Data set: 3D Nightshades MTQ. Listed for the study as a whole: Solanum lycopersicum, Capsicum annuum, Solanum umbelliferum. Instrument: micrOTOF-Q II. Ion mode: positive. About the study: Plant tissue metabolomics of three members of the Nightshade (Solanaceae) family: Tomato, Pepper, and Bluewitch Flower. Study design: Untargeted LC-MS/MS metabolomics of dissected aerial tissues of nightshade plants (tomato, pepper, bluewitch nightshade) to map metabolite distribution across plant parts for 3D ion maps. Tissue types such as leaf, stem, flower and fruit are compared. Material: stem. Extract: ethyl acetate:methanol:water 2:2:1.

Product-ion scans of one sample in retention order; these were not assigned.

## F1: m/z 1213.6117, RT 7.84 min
Peak m/z  int
121.099   1089
139.075   908
165.162   726
209.151   1053
263.231   835
306.278   762
347.328   817
445.360   980
477.394   4826
478.389   1034
517.387   2649
518.388   1198
573.485   1306
574.478   1615
575.499   9999
576.507   3230
589.508   2123
607.290   7314
608.296   2106
609.302   1143
611.490   2849
723.487   3701

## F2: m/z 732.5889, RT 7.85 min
Peak m/z  int
95.084    713
121.099   531
184.072   1578
245.227   895
250.256   1055
262.253   8188
263.249   1832
264.239   960
272.257   873
280.262   9643
281.270   1505
298.273   3274
316.283   1455
534.483   2712
535.491   1534
552.496   9999
553.496   4189
599.496   756
600.506   611
601.510   734
603.526   945
621.483   582

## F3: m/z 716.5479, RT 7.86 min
Peak m/z  int
91.053    983
95.088    781
107.086   553
109.099   798
123.112   842
137.061   737
263.242   807
282.277   763
306.274   1544
307.287   623
313.277   623
337.278   1158
573.485   4323
574.491   1421
575.499   9999
576.503   3947
577.492   1131
589.508   1263
601.514   1061
602.512   553
603.529   1316
604.536   868

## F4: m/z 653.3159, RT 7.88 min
Peak m/z  int
465.224   1609
466.228   543
479.243   554
480.251   1385
481.250   501
503.244   1037
535.268   2118
536.272   818
551.265   405
561.242   450
579.258   9999
580.259   4106
581.261   858
593.277   428
594.278   2152
595.284   821
621.272   1352
622.271   591

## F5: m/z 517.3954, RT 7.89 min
Peak m/z  int
124.087   4262
125.077   1446
149.028   525
249.074   1446
268.728   474
305.131   2790
361.193   9999
362.197   2778
413.264   525
417.252   7372
418.261   1933
419.259   486
473.311   3354
474.320   1562
515.362   858

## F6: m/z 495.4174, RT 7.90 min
Peak m/z  int
101.075   4500
109.068   9999
151.076   9499
347.329   6499
361.335   4335
363.197   7335
403.384   6167
418.250   6003
419.251   4500
477.379   5835
492.434   5667

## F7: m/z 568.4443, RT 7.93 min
Peak m/z  int
105.070   2829
107.087   3354
119.086   6806
131.086   4030
133.102   3681
145.102   9999
157.102   4758
159.116   5766
169.100   2783
171.117   3342
173.132   3391
183.118   4165
185.132   3537
195.118   3376
197.133   5419
209.133   5502
211.148   3867
223.149   4089
225.164   3100
237.163   3029
239.180   2734
476.366   5390

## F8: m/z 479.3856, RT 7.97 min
Peak m/z  int
125.059   2634
139.077   547
151.079   1227
153.055   9999
154.062   885
163.077   1018
165.095   1083
177.091   1103
191.108   1097
205.127   956
209.119   652
229.162   618
233.153   529
237.147   519
247.169   635
265.179   1148
279.198   1161
293.210   1609
307.230   591
363.288   540
419.350   4184
420.354   1622

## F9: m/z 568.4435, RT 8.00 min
Peak m/z  int
105.071   3737
109.099   3476
119.086   7348
120.091   2680
121.100   2588
131.088   3737
132.093   2837
133.100   7489
143.085   2600
144.092   2783
145.102   9999
157.100   3149
159.115   3935
171.116   3059
181.102   2536
195.117   5580
197.130   4157
199.148   3593
209.132   3632
211.149   5385
237.162   2614
261.162   2732

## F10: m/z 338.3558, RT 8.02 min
Peak m/z  int
93.069    2833
95.084    3865
97.099    4765
100.076   4631
107.086   5049
109.101   3104
111.083   3904
114.093   3583
121.103   3815
125.098   2083
128.111   1387
135.116   4060
139.115   1147
149.133   1535
268.266   1329
282.280   1600
296.329   4333
303.305   9999
304.308   2349
320.332   1840
321.316   6946
322.321   2005

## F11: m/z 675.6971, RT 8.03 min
Peak m/z  int
97.099    489
111.111   442
114.092   575
121.102   443
135.117   473
282.282   433
303.306   3086
304.310   911
321.316   3945
322.321   939
338.343   9999
339.346   2429

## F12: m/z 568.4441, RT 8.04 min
Peak m/z  int
105.071   4719
107.087   3232
119.087   7446
131.086   3584
133.102   2837
143.085   3349
145.101   9999
157.104   5053
159.116   5268
169.103   3642
171.118   3237
173.132   2737
183.117   3584
185.131   3650
195.117   3261
197.134   5014
207.119   2666
209.132   5698
211.148   4760
223.149   3242
224.154   2683
338.261   5146

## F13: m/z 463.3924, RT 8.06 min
Peak m/z  int
109.067   1208
123.083   1208
125.060   3591
127.074   1811
137.064   1570
139.077   9999
151.077   1894
301.291   1827
319.300   5117
320.301   1551
347.332   4824
348.333   1492
373.311   2624
375.354   1103
385.342   1182
399.363   1260
403.354   1588
417.372   9203
418.376   3381
427.358   1626
445.367   9613
446.369   3579

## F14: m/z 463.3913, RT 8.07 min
Peak m/z  int
95.082    1068
123.082   1144
125.058   1936
127.076   2141
139.076   9999
151.081   1109
177.090   1359
301.288   1706
319.299   4858
320.307   1232
347.331   7026
348.335   2365
373.309   2478
374.321   1006
375.356   971
399.364   1241
403.354   1533
417.370   8525
418.377   3403
427.354   1318
445.365   8432
446.369   3608

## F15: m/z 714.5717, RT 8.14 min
Peak m/z  int
250.253   1297
262.254   9999
263.256   2214
280.265   1567
516.479   557
518.488   440

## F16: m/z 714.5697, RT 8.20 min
Peak m/z  int
250.253   1030
262.254   9999
263.257   2077
272.263   412
280.263   1285
281.263   568
337.279   486
516.476   1127
518.484   454
534.486   722
575.503   740
577.514   444
599.504   923
600.507   526
601.512   526
603.535   1427
604.543   410

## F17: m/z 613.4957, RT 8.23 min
Peak m/z  int
93.070    5236
95.083    7984
107.087   7984
109.096   4767
133.102   8325
135.117   9534
145.101   6848
171.124   5437
243.210   6309
247.197   4496
259.208   4767
261.220   9464
262.223   4364
269.212   5100
305.236   4294
315.270   5972
335.258   9999
337.276   7786
521.433   6713
539.435   5906
595.471   7181
596.476   5639

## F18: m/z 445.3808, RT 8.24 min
Peak m/z  int
93.073    1714
95.086    1520
97.062    1431
107.086   1534
108.084   1371
109.099   3069
111.079   2206
119.085   1117
123.117   1311
135.118   1952
137.065   1594
139.076   9999
140.080   1147
149.131   1385
151.075   1445
177.169   1058
179.070   2071
202.095   1177
217.129   1073
307.300   2607
308.296   1103
417.368   3635

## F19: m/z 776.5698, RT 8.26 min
Peak m/z  int
109.098   1250
119.085   1437
121.101   1362
123.112   1604
133.099   1288
159.118   1157
161.132   1008
184.074   3879
187.149   2351
193.099   1343
196.122   1288
329.254   1473
331.264   1604
335.258   3022
337.270   1885
339.281   1921
456.384   1063
603.529   9999
604.539   3283
605.528   1772
613.474   1343
667.457   3191

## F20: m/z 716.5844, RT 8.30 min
Peak m/z  int
247.244   469
264.269   1971
272.258   1028
282.281   3652
283.283   631
518.494   771
536.502   9999
537.505   3974
538.509   588
603.528   564

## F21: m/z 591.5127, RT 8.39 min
Peak m/z  int
93.068    779
121.100   1297
135.120   630
159.115   568
251.047   1582
252.052   568
257.253   643
261.221   1866
307.110   5180
308.105   816
313.274   4091
335.265   2274
363.169   9999
364.171   2768
365.173   828
419.232   3708
420.239   1483
429.937   643
475.311   915
476.298   754
497.276   1186
589.398   927

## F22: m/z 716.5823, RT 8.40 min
Peak m/z  int
135.118   1352
169.021   594
263.243   1311
264.267   1455
265.248   2458
268.268   1025
282.278   3012
300.290   635
337.261   615
339.286   1106
341.301   1578
447.394   881
488.482   963
519.487   553
536.499   5878
537.508   2644
575.487   942
601.511   1066
602.509   676
603.531   9999
604.536   3176
605.532   1127

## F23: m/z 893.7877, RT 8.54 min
Peak m/z  int
149.099   1205
163.109   1126
165.091   4157
166.094   641
177.089   1400
191.106   915
201.130   519
205.122   813
219.135   1097
233.151   406
247.171   450
303.236   416
373.307   509
401.344   651
429.372   9999
430.374   2531

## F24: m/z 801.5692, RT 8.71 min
Peak m/z  int
107.081   713
114.085   713
243.095   577
519.309   526
521.314   9999
522.311   3582
530.185   662

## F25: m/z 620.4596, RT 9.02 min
Peak m/z  int
103.097   1660
160.198   9999
187.126   1535
352.302   1037
478.422   2365
540.492   4025
558.521   1743

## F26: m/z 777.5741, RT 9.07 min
Peak m/z  int
184.228   911
243.287   938
476.722   502
497.724   5493
498.726   1427
499.742   925
521.747   9999
522.747   3540
523.745   1044
575.992   832
605.047   634

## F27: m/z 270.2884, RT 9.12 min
Peak m/z  int
148.203   7591
230.322   9999

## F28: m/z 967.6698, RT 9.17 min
Peak m/z  int
145.150   870
243.266   781
347.332   1339
365.362   1428
405.414   2254
521.677   2298
525.711   1295
603.962   1071
683.838   9999
684.858   6537
685.846   1517
687.872   6430
688.883   1986
689.876   826
806.152   2678
807.148   937

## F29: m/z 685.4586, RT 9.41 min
Peak m/z  int
384.152   166
495.282   128
496.284   97
497.312   166
685.460   9999

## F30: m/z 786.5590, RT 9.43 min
Peak m/z  int
123.095   1418
124.092   9999
125.089   1255
383.159   456
439.217   1936
495.283   4074
496.286   1274
551.348   2051
552.353   944
607.414   1082
608.423   539

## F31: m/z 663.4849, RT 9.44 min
Peak m/z  int
307.129   406
327.091   1163
383.151   2167
384.154   464
439.219   3405
440.223   1169
495.284   9999
496.289   3120
497.298   762
551.347   4160
552.355   2256
553.359   426
607.410   1455
608.416   1169

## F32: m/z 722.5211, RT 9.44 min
Peak m/z  int
383.159   1103
439.218   2900
440.226   646
495.283   9999
496.283   4233
497.285   548
551.348   7729
552.351   2416
553.357   480
607.412   3029
608.416   1391
663.475   862
685.459   1972
686.464   516

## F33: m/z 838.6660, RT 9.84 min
Peak m/z  int
110.103   4405
124.089   9999
125.072   4523
147.137   5118
222.059   5118
500.355   4168
615.509   3571
836.931   3571

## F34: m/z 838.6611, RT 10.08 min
Peak m/z  int
123.093   7886
124.087   9999
125.073   3554
500.322   7220
604.521   3000
658.575   3221

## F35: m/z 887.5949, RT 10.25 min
Peak m/z  int
281.137   3209
459.210   8418
460.222   3629
473.232   6630
515.253   6524
516.246   5526
517.267   3104
531.234   3104
533.253   6995
536.276   2893
547.242   3946
548.249   2737
575.269   9999
576.261   4420
593.278   9736
607.256   5000
609.276   5474
810.569   4209
827.554   8524
828.563   7733
829.569   3629
855.536   3051

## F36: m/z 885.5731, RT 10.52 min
Peak m/z  int
459.214   2218
460.219   927
473.232   2697
474.232   1301
487.246   1698
488.246   782
503.248   424
515.243   4697
516.240   1977
543.249   486
547.262   2033
548.271   1011
575.260   9999
576.262   3686
825.528   542

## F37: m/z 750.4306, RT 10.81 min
Peak m/z  int
577.516   1966
578.519   600
653.310   432
694.338   600
695.337   460
709.380   9999
710.386   6205
711.381   6332
712.388   2023

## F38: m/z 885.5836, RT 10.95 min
Peak m/z  int
519.259   455
547.250   9999
548.256   4326
549.257   1003
579.280   1893
580.282   428
606.264   4133
607.270   9125
608.275   4592
609.284   953

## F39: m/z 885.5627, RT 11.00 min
Peak m/z  int
474.217   599
519.242   594
547.249   9999
548.254   3596
549.250   594
579.272   1896
580.288   731
606.262   2517
607.271   9267
608.272   3225
609.281   684
857.582   476
858.587   566
885.570   453

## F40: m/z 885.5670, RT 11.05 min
Peak m/z  int
519.256   549
533.240   757
547.250   9999
548.253   5737
549.258   950
579.278   1937
580.273   1092
606.263   3781
607.271   9984
608.273   4182
609.285   659
857.582   697

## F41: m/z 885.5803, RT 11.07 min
Peak m/z  int
475.216   405
519.253   911
547.250   9872
548.256   4580
549.257   884
579.276   1416
580.283   868
606.263   4079
607.272   9999
608.271   4482
609.280   1406
858.593   570

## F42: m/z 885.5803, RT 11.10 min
Peak m/z  int
547.251   8808
548.251   3962
549.252   888
579.274   1644
580.277   617
606.262   3645
607.273   9999
608.271   4196
609.282   855
885.571   495
